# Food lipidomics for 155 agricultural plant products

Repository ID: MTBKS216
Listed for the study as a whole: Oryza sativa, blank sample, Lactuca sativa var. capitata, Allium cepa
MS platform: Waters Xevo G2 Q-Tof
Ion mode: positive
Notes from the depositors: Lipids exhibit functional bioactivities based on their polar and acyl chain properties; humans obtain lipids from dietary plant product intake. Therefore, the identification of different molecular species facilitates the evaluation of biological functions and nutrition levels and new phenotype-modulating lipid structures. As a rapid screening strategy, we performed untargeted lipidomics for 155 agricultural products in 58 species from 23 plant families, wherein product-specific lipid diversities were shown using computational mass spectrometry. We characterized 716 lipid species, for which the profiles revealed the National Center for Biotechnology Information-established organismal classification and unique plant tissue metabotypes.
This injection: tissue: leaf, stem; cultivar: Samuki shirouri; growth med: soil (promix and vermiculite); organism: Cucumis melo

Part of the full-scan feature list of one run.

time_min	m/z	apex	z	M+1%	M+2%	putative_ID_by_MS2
3.71	568.425	2.3e4	1	56	-
3.71	597.487	4.5e3	-	-	-
3.75	700.488	5.8e3	-	-	-
3.75	848.578	2.5e3	-	-	-
3.75	777.511	2.4e3	-	-	-
3.75	424.788	2.0e3	-	-	-
3.79	792.558	3.2e6	1	53	15
3.79	613.479	3.3e5	1	42	-	C39H64O5 [M+H]+
3.79	775.533	3.8e4	-	-	-
3.79	335.257	2.8e4	-	-	-
3.79	595.469	1.9e4	1	41	-
3.79	757.518	1.3e4	-	-	-
3.79	1555.081	1.2e4	-	-	-
3.79	552.498	7.1e3	-	-	-
3.79	1557.087	5.8e3	-	-	-
3.83	780.549	5.5e5	1	49	-
3.83	742.536	2.0e4	1	50	14
3.83	1477.029	1.6e4	-	-	-
3.83	1476.020	3.6e3	-	-	-
3.83	1492.068	2.9e3	-	-	-
3.83	1520.062	1.9e3	-	-	-
3.83	1475.012	1.8e3	-	-	-
3.86	932.626	7.0e5	1	52	17
3.86	738.518	1.1e5	-	-	-
3.86	702.504	3.9e4	1	41	12
3.86	1465.023	2.1e4	1	89	39
3.86	730.534	1.8e4	1	42	14
3.86	753.546	9.7e3	-	-	-
3.86	585.432	5.2e3	1	37	-
3.86	784.562	3.1e3	-	-	-
3.90	768.557	1.7e5	-	-	-
3.90	549.485	7.1e4	-	-	-
3.90	721.496	3.8e4	-	-	-
3.90	429.371	3.2e4	1	31	-
3.90	698.554	2.1e4	-	-	-
3.90	806.567	1.5e4	1	49	-
3.93	764.540	8.2e4	1	42	-	PG 34:2, C40H75O10P [M+NH4]+
3.93	575.500	6.2e4	1	40	-
3.93	747.514	4.0e4	1	44	-
3.93	1503.058	3.9e4	1	91	43
3.93	1441.019	7.9e3	-	-	-
3.97	756.549	2.3e6	1	46	11	PC 34:3, C42H78NO8P [M+H]+
3.97	1513.100	9.1e4	-	-	-
3.97	552.505	2.3e4	-	-	-
3.97	1479.060	2.0e4	1	78	40
3.97	1461.018	6.1e3	1	74	-
3.97	1439.019	4.3e3	-	-	-
4.01	714.503	6.2e5	1	44	12	PE 34:3, C39H72NO8P [M+H]+
4.01	794.573	2.2e5	1	51	16
4.01	1428.001	7.0e4	1	86	-
4.01	1470.051	5.5e4	-	-	-
4.01	1472.056	2.4e4	1	31	9
4.01	1496.064	2.0e4	1	96	46
4.01	1538.111	1.8e4	1	86	-
4.01	1491.048	1.5e4	-	-	-
4.01	744.550	1.2e4	1	41	-
4.01	1454.021	7.8e3	-	-	-
4.01	1463.026	7.4e3	1	73	-
4.01	1493.046	6.5e3	1	53	22
4.01	1533.088	5.3e3	1	86	-
4.01	1565.131	3.4e3	-	-	-
4.04	782.565	5.0e5	1	49	14
4.04	740.521	8.7e4	1	48	-	PE 36:4, C41H74NO8P [M+H]+
4.04	766.554	4.1e4	-	-	-
4.04	704.519	3.4e4	1	44	9
4.04	577.514	3.3e4	1	38	9
4.04	1443.036	1.1e4	1	88	-
4.04	750.534	8.3e3	-	-	-
4.04	687.494	5.9e3	1	50	-
4.04	1522.077	3.4e3	1	80	-
4.04	752.538	2.5e3	-	-	-
4.04	815.607	2.2e3	-	-	-
4.04	1532.084	2.1e3	-	-	-
4.08	934.641	4.2e4	-	-	-
4.11	732.550	4.6e4	1	41	-
4.11	690.504	8.7e3	1	41	-
4.11	322.266	3.6e3	2	37	-
4.11	392.776	3.0e3	-	-	-
4.11	826.584	2.5e3	-	-	-
4.11	413.799	2.2e3	-	-	-
4.15	808.581	3.2e4	1	45	12
4.15	1514.110	7.7e3	1	78	-
4.15	913.677	6.5e3	1	52	-
4.15	754.530	2.4e3	-	-	-
4.15	903.557	1.7e3	1	64	-
4.18	758.566	1.6e6	1	45	11	PC 34:2, C42H80NO8P [M+H]+
4.18	770.572	3.7e5	1	49	14
4.18	1516.128	4.6e4	1	80	43
4.18	758.874	1.3e4	-	-	-
4.18	730.535	9.1e3	1	48	-
4.18	1472.072	8.8e3	-	-	-
4.18	816.617	7.0e3	-	-	-
4.18	753.549	6.8e3	1	57	-
4.18	728.517	6.1e3	-	-	-
4.18	593.502	4.8e3	-	-	-
4.18	1520.110	2.5e3	-	-	-
4.18	1529.113	2.1e3	-	-	-
4.22	716.521	3.9e5	1	44	11	PE 34:2, C39H74NO8P [M+H]+
4.22	960.663	6.9e4	1	57	-
4.22	1474.085	3.8e4	1	88	-
